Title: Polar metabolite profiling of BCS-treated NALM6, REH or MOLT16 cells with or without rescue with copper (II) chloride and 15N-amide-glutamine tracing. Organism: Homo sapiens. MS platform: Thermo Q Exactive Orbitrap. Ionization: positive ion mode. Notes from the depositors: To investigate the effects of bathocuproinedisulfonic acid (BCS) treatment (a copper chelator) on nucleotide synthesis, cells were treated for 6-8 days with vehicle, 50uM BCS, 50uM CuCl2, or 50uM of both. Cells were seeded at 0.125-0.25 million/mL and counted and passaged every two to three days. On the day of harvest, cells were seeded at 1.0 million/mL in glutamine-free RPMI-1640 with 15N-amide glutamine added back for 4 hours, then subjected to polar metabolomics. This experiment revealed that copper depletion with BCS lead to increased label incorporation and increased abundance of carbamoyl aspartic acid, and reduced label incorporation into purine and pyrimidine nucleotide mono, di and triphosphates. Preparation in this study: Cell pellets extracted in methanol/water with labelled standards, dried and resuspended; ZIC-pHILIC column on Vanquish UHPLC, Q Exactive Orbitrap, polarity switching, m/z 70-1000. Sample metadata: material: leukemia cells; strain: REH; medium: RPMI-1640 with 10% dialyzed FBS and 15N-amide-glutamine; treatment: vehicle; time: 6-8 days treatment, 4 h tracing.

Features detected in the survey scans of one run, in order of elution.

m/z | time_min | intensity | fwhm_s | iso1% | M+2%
911.850 | 3.54 | 1.6e5 | 23 | - | -
599.057 | 3.54 | 1.4e5 | 26 | - | -
877.913 | 3.54 | 1.2e5 | 17 | - | -
900.856 | 3.54 | 1.0e5 | 9 | - | -
131.034 | 3.56 | 8.2e5 | 17 | - | -
474.009 | 3.56 | 6.2e5 | 34 | 18 | -
905.891 | 3.56 | 4.2e5 | 23 | 37 | 30
199.984 | 3.56 | 4.0e5 | 25 | - | -
279.058 | 3.56 | 3.6e5 | 18 | - | -
144.066 | 3.56 | 2.2e5 | 38 | - | -
124.040 | 3.56 | 1.7e5 | 34 | - | -
115.039 | 3.56 | 1.7e5 | 25 | - | -
532.015 | 3.56 | 1.6e5 | 23 | - | -
517.015 | 3.56 | 1.6e5 | 20 | - | -
182.066 | 3.56 | 1.3e5 | 20 | - | -
116.071 | 3.56 | 1.3e5 | 83 | - | -
572.008 | 3.56 | 1.3e5 | 10 | - | -
84.509 | 3.56 | 1.2e5 | 9 | - | -
251.185 | 3.56 | 1.1e5 | 17 | - | -
188.129 | 3.56 | 1.1e5 | 19 | - | -
490.004 | 3.56 | 1.0e5 | 15 | - | -
177.077 | 3.56 | 9.6e4 | 9 | - | -
97.102 | 3.56 | 8.7e4 | 9 | - | -
316.040 | 3.59 | 7.2e5 | 29 | - | -
199.027 | 3.59 | 3.7e5 | 23 | - | -
369.002 | 3.59 | 2.0e5 | 35 | - | -
459.993 | 3.59 | 1.4e5 | 31 | - | -
201.024 | 3.59 | 1.3e5 | 19 | - | -
483.908 | 3.59 | 1.2e5 | 31 | - | -
310.110 | 3.59 | 1.1e5 | 94 | - | -
189.114 | 3.59 | 9.8e4 | 15 | - | -
341.035 | 3.59 | 9.3e4 | 15 | - | -
124.082 | 3.61 | 3.5e5 | 41 | - | -
234.134 | 3.61 | 1.6e5 | 42 | - | -
128.071 | 3.61 | 1.4e5 | 93 | - | -
123.100 | 3.61 | 1.1e5 | 72 | - | -
181.017 | 3.61 | 1.0e5 | 15 | - | -
200.184 | 3.61 | 9.5e4 | 31 | - | -
187.072 | 3.61 | 8.7e4 | 13 | - | -
164.056 | 3.64 | 1.7e5 | 23 | - | -
174.088 | 3.64 | 8.9e4 | 15 | - | -
270.096 | 3.64 | 8.1e4 | 12 | - | -
174.076 | 3.66 | 4.8e5 | 51 | - | -
99.075 | 3.66 | 4.6e5 | 25 | - | -
139.074 | 3.66 | 4.3e5 | 22 | - | -
82.053 | 3.66 | 3.2e5 | 25 | - | -
150.055 | 3.66 | 2.2e5 | 22 | - | -
262.091 | 3.66 | 2.1e5 | 20 | - | -
523.956 | 3.66 | 1.7e5 | 25 | - | -
98.048 | 3.66 | 1.7e5 | 17 | - | -
445.935 | 3.66 | 1.6e5 | 15 | - | -
111.079 | 3.66 | 1.2e5 | 15 | - | -
813.680 | 3.66 | 1.2e5 | 16 | - | -
338.341 | 3.66 | 1.1e5 | 99 | - | -
227.103 | 3.66 | 1.1e5 | 54 | - | -
164.101 | 3.66 | 9.2e4 | 41 | - | -
846.898 | 3.68 | 6.5e5 | 16 | 29 | 28
344.115 | 3.68 | 5.0e5 | 26 | - | -
202.071 | 3.68 | 2.2e5 | 32 | - | -
773.619 | 3.68 | 1.1e5 | 7 | - | -
99.068 | 3.68 | 9.1e4 | 20 | - | -
341.097 | 3.68 | 8.8e4 | 28 | - | -
244.081 | 3.68 | 8.1e4 | 9 | - | -
171.077 | 3.71 | 5.5e5 | 39 | - | -
243.097 | 3.71 | 5.0e5 | 65 | - | -
186.076 | 3.71 | 4.4e5 | 22 | - | -
446.228 | 3.71 | 1.1e5 | 26 | - | -
446.019 | 3.73 | 1.8e5 | 49 | - | -
412.935 | 3.73 | 1.6e5 | 76 | - | -
487.005 | 3.73 | 1.4e5 | 58 | - | -
300.200 | 3.73 | 1.1e5 | 13 | - | -
449.968 | 3.76 | 3.6e5 | 68 | - | -
446.002 | 3.76 | 3.0e5 | 17 | - | -
513.020 | 3.76 | 1.2e5 | 25 | - | -
255.097 | 3.78 | 2.3e5 | 30 | - | -
433.330 | 3.78 | 1.4e5 | 196 | - | -
396.960 | 3.78 | 1.4e5 | 16 | - | -
260.076 | 3.78 | 1.3e5 | 67 | - | -
199.145 | 3.78 | 1.1e5 | 108 | - | -
445.724 | 3.78 | 9.7e4 | 26 | - | -
213.087 | 3.81 | 7.3e5 | 61 | - | -
230.066 | 3.81 | 2.4e5 | 23 | - | -
668.970 | 3.81 | 1.5e5 | 67 | - | -
236.114 | 3.81 | 1.1e5 | 7 | - | -
182.104 | 3.81 | 1.1e5 | 7 | - | -
205.109 | 3.81 | 1.1e5 | 22 | - | -
120.056 | 3.81 | 1.1e5 | 65 | - | -
189.114 | 3.81 | 9.8e4 | 16 | - | -
199.083 | 3.81 | 9.4e4 | 7 | - | -
186.088 | 3.81 | 9.4e4 | 7 | - | -
141.102 | 3.81 | 7.8e4 | 16 | - | -
231.135 | 3.81 | 7.8e4 | 10 | - | -
141.139 | 3.81 | 7.4e4 | 10 | - | -
324.016 | 3.83 | 3.5e5 | 23 | - | -
359.053 | 3.83 | 3.2e5 | 23 | - | -
167.155 | 3.83 | 1.8e5 | 65 | - | -
234.097 | 3.83 | 1.7e5 | 35 | - | -
270.096 | 3.83 | 1.0e5 | 10 | - | -
306.005 | 3.83 | 1.0e5 | 19 | - | -
233.114 | 3.83 | 9.4e4 | 23 | - | -
